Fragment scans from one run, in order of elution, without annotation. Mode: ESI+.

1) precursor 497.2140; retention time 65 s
156.0653; 56
167.0906; 64
185.0816; 156
186.0907; 66
187.0945; 76
209.0802; 74
227.0907; 81
239.1018; 78
262.1117; 54
281.1032; 89
309.1733; 64
337.1032; 1000
337.1562; 63
338.1055; 277
339.1091; 70
364.1281; 78
365.1387; 85
477.2565; 58

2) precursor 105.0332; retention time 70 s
104.0712; 220
104.0895; 220
105.0322; 1000
105.0632; 56
105.0815; 60

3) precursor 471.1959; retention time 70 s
114.0901; 100
125.0956; 103
173.1522; 100
174.1004; 96
184.1021; 98
205.1016; 100
251.1578; 96
255.1160; 118
256.0200; 121
267.1490; 127
279.0473; 107
280.0544; 111
282.1407; 98
284.1107; 114
309.1349; 103
312.1725; 111
337.1049; 1000
367.2071; 114

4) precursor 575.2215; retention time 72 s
123.0453; 237
132.1011; 234
133.1060; 241
137.0426; 255
149.0584; 237
155.0389; 248
165.0847; 314
215.1878; 296
261.1092; 628
273.0694; 255
291.1939; 321
314.9709; 219
337.1055; 609
338.1104; 245
343.0230; 223
365.1357; 1000
366.1344; 587
529.7743; 230

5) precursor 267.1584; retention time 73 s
97.9701; 262
109.0283; 276
120.0473; 348
125.1010; 333
132.0994; 276
139.0629; 305
143.1083; 324
155.0810; 257
159.9784; 386
164.9775; 314
165.0030; 295
168.1117; 262
178.0755; 271
190.0562; 295
199.0698; 305
207.0146; 305
259.2040; 324
267.1548; 1000

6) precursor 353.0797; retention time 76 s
133.0855; 530
145.0474; 487
159.0973; 565
180.0930; 496
181.0693; 504
183.1001; 574
189.1313; 513
194.0924; 539
195.0597; 1000
195.0970; 469
201.1170; 522
221.0683; 522
223.1005; 574
261.1216; 565
286.0980; 539
293.2023; 496
316.1647; 461
351.2233; 687

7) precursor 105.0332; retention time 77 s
89.8881; 331
105.0345; 1000

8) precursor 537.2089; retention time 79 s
116.0668; 96
149.0550; 157
169.9938; 92
193.1600; 112
205.0971; 127
209.0847; 101
223.0927; 244
223.1270; 106
225.1086; 329
226.1151; 111
259.0920; 89
269.1222; 109
319.1013; 96
337.1049; 1000
338.1071; 271
362.6918; 101
365.1404; 100
376.1707; 147

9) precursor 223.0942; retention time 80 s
83.0882; 165
88.1141; 210
98.0922; 174
129.0710; 174
151.0796; 216
165.0874; 183
166.0824; 223
166.1262; 268
166.1516; 189
171.1102; 229
172.0711; 198
177.0638; 186
182.9819; 177
183.0599; 177
204.0850; 168
205.1314; 162
207.1401; 201
223.0955; 1000

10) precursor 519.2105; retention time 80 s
130.1300; 134
141.0910; 151
163.0758; 186
163.0987; 122
170.0614; 126
188.0699; 1000
189.0727; 181
204.1569; 219
205.0961; 637
207.1206; 144
233.0820; 126
305.1358; 126
337.1014; 549
338.1075; 120
343.1410; 124
365.1365; 126
375.1115; 142
401.1665; 126

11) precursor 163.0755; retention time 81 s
97.9938; 253
103.1102; 301
105.0334; 932
106.0459; 205
119.0498; 96
127.0756; 269
135.0418; 157
139.0771; 233
144.1104; 100
145.0570; 241
146.0715; 277
161.2078; 201
163.0737; 1000

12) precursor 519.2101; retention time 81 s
118.0693; 162
149.0560; 130
160.0917; 160
163.0936; 126
183.0975; 157
188.0705; 724
189.0733; 130
202.1387; 137
205.0990; 1000
206.0988; 128
207.1149; 128
211.0613; 139
334.1025; 135
337.1049; 411
338.1025; 157
339.1208; 137
339.1464; 173
365.1348; 144

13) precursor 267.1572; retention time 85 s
86.0992; 390
116.0775; 416
123.0828; 448
125.0845; 435
132.1080; 390
139.1192; 461
160.0991; 403
161.1320; 377
167.1022; 377
173.0836; 422
194.0091; 377
197.0583; 370
208.1143; 416
213.8107; 428
239.1294; 409
246.1114; 468
265.1164; 377
267.1599; 1000

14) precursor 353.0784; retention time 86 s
144.1390; 196
145.0425; 179
163.0710; 175
173.1182; 213
180.0839; 192
183.0987; 1000
193.0772; 199
195.0590; 292
213.0614; 182
237.1172; 230
260.0657; 230
268.1513; 220
277.1115; 247
297.0575; 244
307.1006; 227
322.1089; 179
336.1693; 203
351.0809; 196

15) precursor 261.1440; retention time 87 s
84.0859; 262
86.0969; 520
95.0449; 274
125.0935; 258
130.0515; 393
132.1032; 576
143.1044; 472
167.0136; 270
171.0848; 357
180.0890; 445
191.1046; 294
199.0671; 266
225.1116; 270
235.0923; 318
243.0361; 464
243.2044; 290
244.1133; 369
261.1429; 1000

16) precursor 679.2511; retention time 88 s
163.0729; 54
245.1148; 54
337.1057; 693
338.1091; 84
339.1225; 42
344.1472; 46
365.1368; 1000
365.2012; 55
366.1397; 312
367.1417; 54
369.1565; 51

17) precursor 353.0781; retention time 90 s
91.0511; 504
147.0604; 521
157.0954; 521
163.1166; 538
181.0806; 1000
183.0997; 840
195.0650; 471
195.0880; 521
217.0731; 538
224.0845; 496
227.0880; 479
239.0653; 580
241.1352; 479
248.0741; 597
268.0769; 588
270.0888; 529
279.0345; 487
324.0675; 479

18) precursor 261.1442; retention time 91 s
95.0488; 255
97.0652; 264
101.0237; 268
130.0518; 255
132.1022; 498
142.0466; 310
143.1028; 284
162.0046; 544
164.1132; 276
174.0454; 284
180.0920; 276
198.1133; 418
198.1623; 272
200.9873; 259
214.1404; 464
215.0800; 268
225.1419; 272
261.1434; 1000

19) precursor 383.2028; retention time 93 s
127.1001; 280
130.8634; 269
143.1027; 261
164.0647; 258
174.1476; 231
183.0999; 845
207.1004; 265
223.0927; 1000
225.1096; 458
238.9973; 258
267.0750; 239
315.0591; 216
346.1114; 224
349.2063; 242
359.2061; 220
377.1970; 242
381.1308; 258
381.1595; 250

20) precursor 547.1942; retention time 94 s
183.1002; 61
186.0709; 66
223.1568; 65
233.0828; 288
266.2149; 59
312.1656; 58
317.0877; 59
337.1046; 1000
337.1622; 70
338.1066; 412
339.1053; 66
355.0988; 67
372.1758; 66
381.2112; 60
407.0467; 58
436.0377; 65
469.0671; 69
519.3217; 66

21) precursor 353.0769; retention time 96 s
88.8845; 329
114.0986; 235
120.0495; 244
153.1365; 333
158.9743; 252
181.0942; 308
194.1227; 295
195.0600; 231
197.0835; 273
205.1740; 218
239.1264; 244
279.9679; 265
295.0567; 226
302.0289; 244
331.2200; 265
336.1402; 218
337.2389; 252
353.0796; 1000

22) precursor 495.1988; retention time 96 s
105.9146; 60
118.0865; 67
149.1434; 49
153.0546; 55
167.0693; 53
185.0786; 157
203.0667; 55
209.0752; 67
227.0893; 77
240.0649; 50
301.0244; 60
317.1318; 53
337.1036; 1000
337.1833; 53
338.1076; 159
375.1614; 56
405.0897; 50
435.2908; 50

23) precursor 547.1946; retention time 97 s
142.1200; 60
169.0854; 61
176.0995; 61
198.0419; 62
202.0765; 58
233.0775; 246
237.1081; 57
247.0979; 52
267.0815; 52
313.1216; 51
328.0765; 55
337.0482; 54
337.1067; 1000
337.1617; 51
338.1104; 193
339.1060; 102
356.0410; 57
387.6850; 56

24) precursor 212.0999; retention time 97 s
86.1066; 51
99.0461; 56
105.0333; 381
105.0571; 49
107.0921; 51
126.0245; 49
129.0890; 49
149.0594; 1000
149.8287; 53
150.0619; 83
151.0356; 54
151.0811; 49
153.0930; 49
155.0728; 77
179.0664; 52
195.1067; 78
196.1275; 61
202.1302; 50

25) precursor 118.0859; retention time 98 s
101.0216; 220
118.0852; 1000

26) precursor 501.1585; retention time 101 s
132.1012; 290
225.1389; 304
237.1143; 285
245.0649; 285
261.1105; 266
261.1473; 280
283.0264; 323
298.1379; 299
299.1170; 280
312.1130; 378
313.1674; 294
337.1037; 752
351.1371; 294
365.1366; 266
375.1539; 355
413.1675; 285
499.1637; 332
501.1541; 1000

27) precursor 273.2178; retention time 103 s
86.0974; 500
98.0942; 524
99.1146; 517
114.0880; 492
116.0711; 500
142.0821; 861
165.0286; 484
172.0567; 1000
193.1269; 484
212.1311; 565
228.1554; 459
233.0364; 459
233.0789; 524
238.1101; 492
251.8072; 500
257.1408; 475
257.2492; 484
273.2211; 942

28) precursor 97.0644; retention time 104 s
78.9940; 442
97.0652; 1000

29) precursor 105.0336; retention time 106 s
105.0339; 1000
105.0703; 268

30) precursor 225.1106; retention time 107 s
100.1108; 146
121.0996; 140
130.0916; 140
135.1182; 140
163.0786; 176
163.1217; 130
166.1305; 128
179.1163; 153
186.0956; 134
186.2312; 169
191.0829; 222
194.0815; 155
195.1213; 140
207.1008; 128
207.1386; 125
207.1580; 136
215.1531; 136
225.1113; 1000

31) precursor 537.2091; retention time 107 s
119.0824; 88
176.1288; 75
213.1257; 64
225.0527; 62
225.1096; 220
226.1160; 78
232.1242; 81
239.1022; 75
241.1445; 62
281.0703; 65
315.1232; 64
337.1058; 1000
338.1082; 477
339.0699; 69
353.0658; 74
365.1344; 190
437.1432; 70
520.1879; 69

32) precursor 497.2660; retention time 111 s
126.0549; 263
171.1142; 152
185.0809; 624
186.0808; 181
186.1237; 161
194.0592; 159
195.0650; 151
205.0895; 132
227.1043; 165
251.0951; 129
317.1245; 177
337.1047; 1000
338.1061; 232
339.1235; 141
380.2342; 155
395.7270; 258
396.2321; 130
495.2871; 139

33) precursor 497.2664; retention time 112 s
116.0690; 160
126.0560; 576
185.0830; 432
186.0767; 265
186.1235; 161
199.1059; 154
204.0864; 560
209.0770; 127
261.1086; 125
285.1623; 109
296.1612; 176
317.1199; 227
337.1047; 1000
380.2280; 256
395.7287; 393
396.2305; 120
398.2347; 180
495.2953; 281

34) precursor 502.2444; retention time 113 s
115.1123; 113
116.1204; 64
142.1189; 64
154.1196; 62
188.1271; 1000
188.1634; 71
189.1331; 104
199.1008; 62
229.1534; 75
246.1366; 63
297.2461; 59
302.1499; 63
306.0392; 60
318.0761; 76
318.1045; 61
341.1481; 61
348.1040; 87
499.1635; 63

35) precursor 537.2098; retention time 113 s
149.0559; 75
150.9647; 74
181.0468; 63
188.1290; 109
189.1311; 88
223.0981; 90
224.1012; 69
225.1100; 302
225.1336; 65
226.1129; 155
275.0800; 68
301.3176; 66
316.1997; 65
333.1292; 66
337.1050; 1000
338.1084; 287
338.1592; 74
366.1488; 66

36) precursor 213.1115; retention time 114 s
99.0434; 366
100.0489; 360
105.0326; 566
107.0818; 417
111.0802; 371
121.1038; 480
150.0620; 829
150.0989; 383
152.1246; 469
169.0828; 594
169.1324; 360
180.0732; 371
186.1278; 377
195.1023; 1000
195.1492; 909
196.1452; 406
197.0890; 366
213.1088; 914

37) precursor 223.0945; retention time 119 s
120.0800; 55
125.0690; 72
142.8508; 52
145.1240; 75
147.0822; 90
150.1087; 60
159.0847; 59
160.0338; 68
161.1397; 70
162.0240; 48
162.0924; 54
175.0670; 61
177.9801; 74
192.0704; 51
194.1117; 56
205.0800; 51
216.1366; 64
223.0949; 1000

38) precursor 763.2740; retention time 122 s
181.0423; 263
205.0465; 408
273.1049; 232
275.1361; 170
292.0800; 509
292.1231; 187
357.1094; 161
375.1158; 409
404.1277; 241
453.1461; 1000
455.1511; 252
565.2062; 259
583.2108; 685
584.2183; 306
633.2114; 877
634.2065; 207
745.2523; 165
763.2712; 678

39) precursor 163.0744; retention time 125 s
83.0844; 201
95.0118; 201
97.0612; 163
105.0325; 445
115.9190; 169
116.0860; 56
117.0712; 166
117.9612; 141
122.0242; 198
122.0616; 204
123.0408; 103
127.0776; 166
128.8428; 60
129.1092; 198
138.9855; 185
143.0028; 135
145.0831; 216
163.0744; 1000

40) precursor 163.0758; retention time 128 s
84.9558; 126
105.0332; 327
112.9528; 131
114.1283; 124
118.0693; 145
120.0801; 117
122.0617; 147
129.0868; 126
129.1206; 168
131.0523; 150
140.0564; 112
144.0699; 112
145.1073; 145
148.0820; 147
152.0365; 168
163.0745; 1000

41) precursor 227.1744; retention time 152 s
97.0645; 99
98.0626; 91
105.0317; 227
123.0824; 120
125.0956; 95
149.0594; 456
156.1473; 100
158.0733; 108
169.0828; 173
169.1216; 144
183.0999; 117
186.0410; 96
191.1551; 129
208.1000; 88
209.1185; 137
209.1590; 273
211.0966; 532
227.1763; 1000

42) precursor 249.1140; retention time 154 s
111.0048; 242
111.0799; 256
123.0519; 289
125.0934; 245
155.0859; 242
160.0765; 253
162.0897; 260
163.1036; 293
172.1049; 308
175.0969; 439
187.0788; 326
197.1101; 253
213.1119; 732
214.1131; 282
230.1753; 890
231.1210; 297
233.0896; 531
249.1172; 1000

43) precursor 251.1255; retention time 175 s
119.0811; 337
132.1034; 275
138.1011; 209
153.1093; 236
157.0865; 242
159.1146; 203
161.0992; 295
165.1383; 323
175.1093; 299
189.0900; 236
193.0865; 403
207.1490; 215
209.1134; 316
233.0775; 520
233.0972; 230
234.1664; 295
242.1049; 209
251.1281; 1000

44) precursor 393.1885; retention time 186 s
132.1012; 177
137.0963; 126
155.1109; 118
157.0678; 84
169.0881; 80
189.1094; 96
209.0870; 135
223.1286; 99
229.1113; 83
230.1425; 88
235.1277; 107
261.1547; 109
264.1359; 173
359.1277; 116
375.1992; 86
391.1720; 125
391.2145; 87
393.1919; 1000

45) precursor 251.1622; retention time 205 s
121.0644; 93
125.0979; 78
135.0816; 82
137.1427; 80
151.0869; 101
155.0736; 82
157.1059; 82
166.1249; 89
174.1975; 86
188.0746; 97
193.0799; 86
193.1193; 146
194.1393; 84
210.1093; 83
233.1516; 80
233.2032; 130
248.2303; 81
251.1624; 1000

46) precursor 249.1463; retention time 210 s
105.0352; 123
108.1004; 114
129.1003; 104
153.0935; 139
164.0470; 128
168.1124; 125
170.2092; 104
171.1051; 128
171.1285; 104
173.0974; 123
174.0690; 106
183.1245; 132
189.0951; 104
215.1238; 116
233.0810; 156
237.1113; 102
240.1882; 114
249.1468; 1000

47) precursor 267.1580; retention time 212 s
94.0726; 72
99.0770; 76
121.1038; 72
137.1102; 75
137.1318; 111
157.1051; 84
159.0921; 69
160.9943; 66
169.1165; 76
200.0808; 70
221.1628; 73
227.1237; 67
231.1409; 97
249.1921; 98
251.1440; 76
251.1659; 108
256.1886; 76
267.1561; 1000

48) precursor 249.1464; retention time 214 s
90.8784; 74
95.0817; 127
99.0711; 78
119.0866; 84
119.9254; 85
137.1056; 81
151.0747; 86
157.0987; 111
175.1223; 73
185.0934; 74
193.0828; 80
195.0072; 78
196.0941; 94
212.1601; 80
215.1561; 96
230.1354; 97
237.1143; 75
249.1481; 1000

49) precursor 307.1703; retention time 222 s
107.0487; 507
125.0969; 202
131.0502; 639
143.1100; 213
147.0800; 323
147.1306; 199
159.0822; 369
173.0943; 490
187.1094; 264
188.1267; 232
207.1036; 210
252.1704; 210
288.1921; 286
291.1582; 278
291.1927; 221
292.2281; 240
305.1755; 232
307.1691; 1000

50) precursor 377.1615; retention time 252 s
123.0806; 127
125.0947; 134
138.1256; 131
143.1035; 154
163.0714; 112
165.1257; 101
179.0009; 109
183.1013; 110
189.1040; 126
197.0772; 117
258.1012; 1000
295.0867; 115
295.1901; 101
341.2076; 139
359.2392; 215
360.7374; 120
361.2435; 130
375.2144; 105

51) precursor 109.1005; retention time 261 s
81.0693; 144
109.1020; 1000

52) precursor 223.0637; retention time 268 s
123.1026; 154
125.0934; 388
134.1331; 145
135.0801; 188
139.0887; 152
143.1067; 320
164.0774; 274
165.1536; 170
166.1206; 149
167.1291; 143
188.1400; 246
191.0028; 230
205.1465; 191
207.0309; 218
208.0368; 232
209.0126; 290
210.0112; 246
223.0627; 1000

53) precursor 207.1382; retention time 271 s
85.0622; 269
100.0411; 260
107.0859; 223
111.0804; 236
115.0711; 223
119.0850; 277
120.0823; 248
121.1017; 223
137.0994; 269
146.0691; 256
149.0938; 227
179.1384; 306
181.0537; 244
188.1266; 227
189.0903; 236
189.1251; 450
190.1223; 264
207.1392; 1000

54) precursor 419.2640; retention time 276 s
97.1007; 397
141.0892; 401
163.1087; 373
165.1276; 381
171.1027; 502
213.1135; 514
217.1471; 450
227.1255; 446
228.1315; 458
233.0853; 534
367.2368; 409
399.2358; 779
400.2361; 771
401.2540; 1000
417.2010; 522
417.2166; 566
417.2296; 554
417.2612; 895

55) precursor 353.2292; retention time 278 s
95.0855; 77
136.0832; 85
165.1229; 104
192.0619; 78
212.1714; 78
249.1517; 90
257.0736; 83
279.0770; 82
289.1841; 98
303.1732; 77
319.1905; 83
324.6753; 79
331.9110; 86
338.2314; 76
339.2484; 77
344.2277; 86
351.2112; 191
353.2286; 1000

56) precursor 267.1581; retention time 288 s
85.0622; 142
96.0496; 165
99.0784; 130
105.0369; 214
135.1160; 211
164.0854; 125
167.1167; 115
173.1342; 137
209.1944; 116
220.1326; 187
231.0987; 164
233.1864; 121
238.1105; 123
243.1335; 130
249.1985; 145
250.1489; 179
251.1998; 214
267.1572; 1000

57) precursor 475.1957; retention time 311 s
105.0321; 143
117.0915; 220
149.0220; 126
149.0594; 1000
152.1049; 101
163.0765; 268
173.1257; 133
186.0869; 100
193.0851; 247
194.0889; 212
233.0797; 149
253.1398; 129
261.1091; 176
262.1142; 241
342.1041; 112
439.2922; 104
457.2546; 103
473.2714; 234

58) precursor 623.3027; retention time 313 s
185.1337; 61
209.0788; 72
227.1326; 65
239.1232; 50
245.1371; 52
297.2431; 80
307.1559; 48
337.1058; 72
435.1947; 186
437.2134; 126
586.3334; 44
586.3666; 53
587.3881; 46
620.3494; 52
621.3136; 49
621.3907; 124
621.4227; 59
623.3062; 1000

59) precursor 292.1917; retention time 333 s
99.0790; 259
125.1001; 198
151.0747; 170
151.1086; 204
159.0695; 167
159.1122; 180
160.0754; 198
162.0544; 159
178.0871; 368
179.1142; 201
233.0788; 167
248.2021; 165
253.1970; 198
256.1695; 167
274.1814; 214
275.1823; 308
290.1636; 185
292.1943; 1000

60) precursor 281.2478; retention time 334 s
83.0853; 384
97.0983; 500
105.0346; 456
109.0986; 275
111.1162; 439
121.0979; 299
139.1136; 371
147.1151; 371
149.1362; 432
161.1364; 442
163.1493; 391
165.1305; 425
175.1484; 272
189.1639; 347
190.0754; 269
245.2289; 432
263.2428; 588
281.2454; 1000

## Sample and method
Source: Homo sapiens
Mass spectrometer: maXis
Preparation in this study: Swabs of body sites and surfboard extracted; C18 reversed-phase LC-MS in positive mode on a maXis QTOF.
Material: skin swab: Mouth
Method: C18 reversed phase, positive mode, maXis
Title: Surferbiome Ireland
Tags: surfer, american gut
